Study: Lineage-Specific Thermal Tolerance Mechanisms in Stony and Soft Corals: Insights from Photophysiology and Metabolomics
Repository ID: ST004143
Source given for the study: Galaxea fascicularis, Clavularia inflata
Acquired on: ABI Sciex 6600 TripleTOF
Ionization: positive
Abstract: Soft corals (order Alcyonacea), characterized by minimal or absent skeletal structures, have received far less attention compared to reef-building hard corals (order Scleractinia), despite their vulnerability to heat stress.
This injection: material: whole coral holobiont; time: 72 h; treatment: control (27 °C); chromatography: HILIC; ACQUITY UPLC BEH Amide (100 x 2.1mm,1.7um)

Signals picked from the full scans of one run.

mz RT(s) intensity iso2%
818.650 169 1.9e6 -
554.235 170 1.5e7 -
383.145 170 1.5e7 -
397.161 170 1.2e7 -
792.635 170 1.2e7 20
429.187 170 1.1e7 -
198.080 170 9.7e6 -
549.220 170 9.2e6 -
384.177 170 7.0e6 -
790.314 170 6.9e6 -
804.330 170 6.5e6 -
315.196 170 5.4e6 -
433.182 170 4.7e6 -
508.193 170 4.7e6 -
400.171 170 4.6e6 -
522.208 170 4.2e6 -
351.119 170 3.5e6 -
337.103 170 3.3e6 -
410.233 170 3.1e6 -
447.197 170 3.1e6 -
535.204 170 2.9e6 -
674.267 170 2.1e6 -
525.220 170 2.0e6 -
290.123 170 2.0e6 -
279.174 170 2.0e6 -
464.167 170 1.9e6 -
654.251 170 1.9e6 -
414.187 170 1.8e6 -
526.203 170 1.8e6 -
267.098 170 1.7e6 -
505.291 170 1.7e6 -
424.171 170 1.6e6 -
265.082 170 1.6e6 -
535.280 170 1.5e6 -
674.365 170 1.5e6 -
251.180 170 1.5e6 -
73.919 170 1.5e6 -
418.182 170 1.4e6 -
579.307 170 1.4e6 -
558.229 170 1.4e6 -
258.097 170 1.4e6 -
365.134 170 1.3e6 -
272.113 170 1.3e6 -
701.264 170 1.3e6 -
432.198 170 1.3e6 -
480.332 170 1.3e6 -
687.248 170 1.3e6 -
660.252 170 1.3e6 -
204.087 170 1.3e6 -
75.476 170 1.3e6 -
640.235 170 1.2e6 -
572.245 170 1.1e6 -
811.325 170 1.1e6 -
562.201 170 1.1e6 -
293.113 170 1.1e6 -
299.201 171 5.4e6 -
370.161 171 4.0e6 -
426.358 171 3.8e6 -
651.250 171 2.9e6 -
633.241 171 2.9e6 -
446.327 171 2.7e6 -
311.124 171 2.2e6 -
647.256 171 2.2e6 -
321.156 171 2.0e6 -
168.066 171 1.9e6 -
635.256 171 1.4e6 -
140.034 171 1.2e6 -
414.358 171 1.4e7 -
684.576 171 8.6e6 -
778.619 171 4.2e6 19
464.214 171 3.5e6 -
188.139 172 1.1e7 -
654.531 172 8.6e6 -
764.603 172 7.8e6 -
412.342 172 2.6e6 -
424.342 172 2.4e6 -
636.460 172 2.4e6 -
71.717 172 2.1e6 -
572.145 172 1.7e6 -
240.087 172 1.6e6 -
116.071 172 1.5e6 -
574.143 172 1.0e6 -
279.243 173 1.1e7 -
656.546 173 7.5e6 -
591.377 173 3.2e6 -
750.587 173 2.5e6 -
245.113 173 2.4e6 -
409.292 173 2.1e6 -
71.606 173 1.5e7 -
71.718 173 5.7e6 -
156.150 173 5.0e6 -
607.183 173 3.4e6 -
660.448 173 2.8e6 -
642.531 173 2.8e6 -
71.605 173 2.7e6 -
738.587 173 2.2e6 -
548.394 173 1.1e6 -
138.043 174 1.4e7 -
159.028 174 8.3e6 -
221.095 174 5.2e6 -
736.572 174 4.1e6 -
398.326 174 3.2e6 -
560.359 174 2.9e6 -
642.436 174 2.0e6 -
236.018 174 1.9e6 -
114.066 174 1.7e6 -
172.133 174 1.7e6 -
110.035 174 1.6e6 -
472.193 174 1.6e6 -
185.082 174 1.4e6 -
293.124 174 1.3e6 -
186.077 174 1.3e6 -
119.035 174 1.1e6 -
531.375 175 4.6e6 -
628.515 175 2.4e6 -
224.093 175 1.6e6 -
522.378 175 1.5e6 -
127.073 175 1.3e6 -
230.140 175 1.3e6 -
523.161 175 1.2e6 -
159.067 175 1.2e6 -
386.327 175 1.0e7 -
384.311 175 1.9e6 -
643.534 175 1.4e6 -
425.204 175 1.1e6 -
105.070 176 1.1e7 -
126.077 176 5.5e6 -
365.302 176 4.3e6 -
122.097 176 3.4e6 -
543.230 176 1.4e6 -
180.150 176 1.4e6 -
553.059 176 1.3e6 -
382.281 177 6.7e6 -
241.154 177 3.3e6 -
500.395 177 2.4e6 -
231.098 177 1.3e6 -
372.311 177 8.8e6 -
86.060 177 6.4e6 -
356.279 177 6.1e6 -
329.134 177 5.9e6 -
158.117 177 3.7e6 -
180.102 177 3.5e6 -
874.072 177 1.2e6 -
370.295 177 1.1e6 -
174.124 178 6.2e6 -
321.167 178 3.3e6 -
358.295 178 2.6e6 -
482.347 178 2.1e6 -
141.139 178 1.4e6 -
297.108 178 1.2e6 -
301.216 179 4.8e6 -
474.379 179 4.4e6 -
319.227 179 3.4e6 -
377.155 179 2.4e6 -
517.361 179 1.8e6 -
177.044 179 1.7e6 -
349.274 179 1.4e6 -
492.369 179 1.4e6 -
529.215 179 1.1e6 -
715.064 180 2.3e6 -
368.279 180 2.2e6 -
472.400 180 1.1e6 -
875.070 180 1.1e6 -
375.176 180 1.1e6 -
524.407 181 1.3e7 -
503.344 181 9.1e6 -
132.102 181 7.1e6 -
115.123 181 3.7e6 -
430.190 181 2.3e6 -
336.053 181 1.6e6 -
873.074 181 1.1e6 -
630.339 181 1.1e6 -
604.372 181 8.4e6 -
561.366 181 6.7e6 -
508.375 181 6.1e6 -
637.368 181 4.6e6 -
140.595 181 4.0e6 -
612.374 181 3.3e6 -
464.214 181 3.2e6 -
336.165 181 2.2e6 -
347.194 181 1.7e6 -
717.061 181 1.7e6 -
140.591 181 1.5e6 -
140.845 181 1.4e6 -
597.341 181 1.1e6 -
551.062 181 1.0e6 -
338.050 182 2.4e6 -
101.035 182 2.2e6 -
709.073 182 2.1e6 -
184.073 182 2.1e6 -
426.322 182 1.8e6 -
86.096 182 1.4e6 -
239.186 183 1.5e7 -
178.134 183 6.2e6 -
713.067 183 4.2e6 -
711.070 183 2.3e6 -
188.128 183 2.0e6 -
179.041 183 1.4e6 -
554.058 183 1.3e6 -
340.047 183 1.3e6 -
152.082 183 1.1e6 -
466.352 183 8.9e6 -
550.373 183 2.5e6 -
102.128 183 2.1e6 -
712.068 183 2.0e6 -
538.372 183 1.4e6 -
98.984 183 1.2e6 -
536.358 184 1.2e7 -
464.337 184 8.2e6 -
516.390 184 2.1e6 -
552.061 184 1.4e6 -
480.345 185 1.4e7 -
335.183 185 6.9e6 -
315.119 185 6.9e6 -
283.092 185 1.8e6 -
342.264 185 1.3e6 -
493.237 186 4.8e6 -
144.982 186 4.4e6 -
514.374 186 2.8e6 -
504.390 186 2.2e6 -
475.227 186 1.5e6 -
462.321 186 1.2e6 -
294.316 187 6.1e6 -
312.326 187 2.5e6 -
448.319 187 2.3e6 -
553.258 187 1.7e6 -
467.314 187 1.5e6 -
522.342 187 1.5e6 -
392.293 187 1.4e6 -
279.243 187 1.2e6 -
121.040 187 1.1e6 -
488.312 187 9.7e6 -
115.958 187 4.7e6 -
524.276 187 4.6e6 40
182.031 187 3.8e6 -
504.276 187 2.7e6 -
444.369 187 2.7e6 -
146.980 187 2.0e6 -
548.321 187 1.4e6 -
446.347 187 1.4e6 -
252.904 187 1.2e6 -
240.035 187 1.2e6 -
212.103 187 1.2e6 -
85.051 187 1.1e6 -
167.082 187 1.1e6 -
452.314 188 1.5e7 -
510.343 188 1.0e7 -
363.140 188 7.7e6 -
268.104 188 7.3e6 -
502.293 188 5.6e6 -
270.156 188 4.3e6 -
361.274 188 2.9e6 -
512.360 188 2.5e6 -
348.287 188 2.4e6 -
442.353 188 1.9e6 -
150.077 188 1.7e6 -
340.248 188 1.5e6 -
188.093 188 1.4e6 -
127.073 188 1.3e6 -
199.098 188 1.2e6 -
159.017 188 1.1e6 -
275.074 189 2.3e6 -
175.098 189 1.8e6 -
159.067 189 1.2e6 -
189.114 189 1.2e6 -
576.354 189 1.1e7 -
84.056 189 3.5e6 -
573.212 189 1.4e6 -
81.045 189 1.2e6 -
185.082 189 1.2e6 -
538.424 190 6.5e6 -
365.302 190 4.3e6 -
361.161 190 3.8e6 -
450.199 190 2.6e6 -
438.298 190 1.9e6 -
467.226 190 1.5e6 -
180.150 190 1.4e6 -
244.118 190 1.1e6 -
610.432 191 1.0e7 -
329.291 191 1.9e6 -
438.321 191 1.6e6 -
482.346 191 1.6e6 -
440.338 191 1.2e6 -
647.257 191 1.0e6 -
321.167 191 1.0e7 -
316.248 191 5.8e6 -
480.332 191 3.0e6 -
462.343 191 2.4e6 -
430.353 191 2.2e6 -
301.042 191 2.0e6 -
657.534 191 1.1e6 -
617.341 191 1.1e6 -
382.281 192 2.4e6 -
552.278 192 2.3e6 -
156.150 192 2.3e6 -
123.040 192 1.8e6 -
241.155 192 1.2e6 -
800.604 192 1.1e6 -
213.113 192 1.1e6 -
592.349 192 1.1e6 -
518.494 193 1.3e7 -
643.518 193 1.2e7 13
182.140 193 1.2e7 -
600.411 193 2.8e6 -
216.123 193 2.7e6 -
625.507 193 2.5e6 -
214.166 193 2.1e6 -
473.300 193 1.8e6 -
548.348 193 1.7e6 -
166.072 193 1.2e6 -
665.500 193 1.2e6 -
693.310 193 1.1e6 -
428.337 193 1.0e7 -
592.383 193 6.7e6 -
314.233 193 4.0e6 -
608.362 193 2.7e6 -
588.374 193 2.6e6 -
126.066 193 2.4e6 -
330.166 193 2.2e6 -
417.173 193 2.2e6 -
610.360 193 1.9e6 -
535.241 193 1.8e6 -
504.478 193 1.8e6 -
500.483 193 1.7e6 -
478.366 193 1.6e6 -
695.325 193 1.6e6 -
629.502 193 1.5e6 -
543.201 193 1.2e6 -
520.507 193 1.2e6 -
416.337 194 8.5e6 -
628.443 194 6.4e6 -
415.157 194 3.2e6 -
198.124 194 2.6e6 -
174.124 194 1.8e6 -
180.102 194 1.4e6 -
396.275 194 1.1e6 -
582.401 194 7.5e6 -
508.377 194 4.0e6 -
412.306 194 3.2e6 -
518.359 194 3.0e6 -
502.294 194 2.6e6 -
464.350 194 1.5e6 -
99.067 194 1.5e6 -
209.151 195 1.4e7 -
414.322 195 4.2e6 -
254.161 195 2.2e6 -
674.268 195 1.4e6 -
200.093 195 1.3e6 -
450.335 196 1.5e7 -
432.324 196 5.9e6 -
300.192 196 4.5e6 -
242.161 196 3.5e6 -
194.118 196 2.9e6 -
100.112 196 1.3e7 -
480.309 196 4.2e6 -
312.217 196 2.7e6 -
266.212 196 2.6e6 -
289.158 196 2.0e6 -
319.114 196 1.7e6 -
201.114 196 1.1e6 -
410.290 197 3.1e6 -
538.263 197 1.8e6 -
365.193 197 1.8e6 -
154.061 197 1.0e6 -
490.327 198 2.7e6 -
561.862 198 2.4e6 -
201.087 198 2.2e6 -
425.303 198 1.5e6 -
550.336 198 1.3e6 -
182.027 198 1.2e6 -
112.051 198 7.5e6 -
277.139 198 3.3e6 -
400.306 198 2.5e6 -
132.102 198 2.4e6 -
527.283 198 1.4e6 -
219.098 199 9.8e6 -
594.364 199 6.2e6 10
174.124 199 5.5e6 -
454.330 199 4.3e6 11
402.322 199 3.2e6 -
600.411 199 2.3e6 -
673.528 199 2.0e6 -
413.236 199 1.9e6 -
548.504 199 1.2e6 -
427.390 200 8.2e6 -
349.285 200 3.1e6 -
214.166 200 8.8e6 -
178.134 200 8.1e6 -
112.087 200 6.9e6 -
659.513 200 6.5e6 11
534.489 200 4.9e6 -
70.065 200 2.5e6 -
415.157 200 2.4e6 -
155.129 200 1.5e6 -
641.503 200 1.4e6 -
516.478 200 1.2e6 -
114.103 200 1.2e6 -
413.374 201 4.7e6 -
141.102 201 3.0e6 -
74.097 201 2.9e6 -
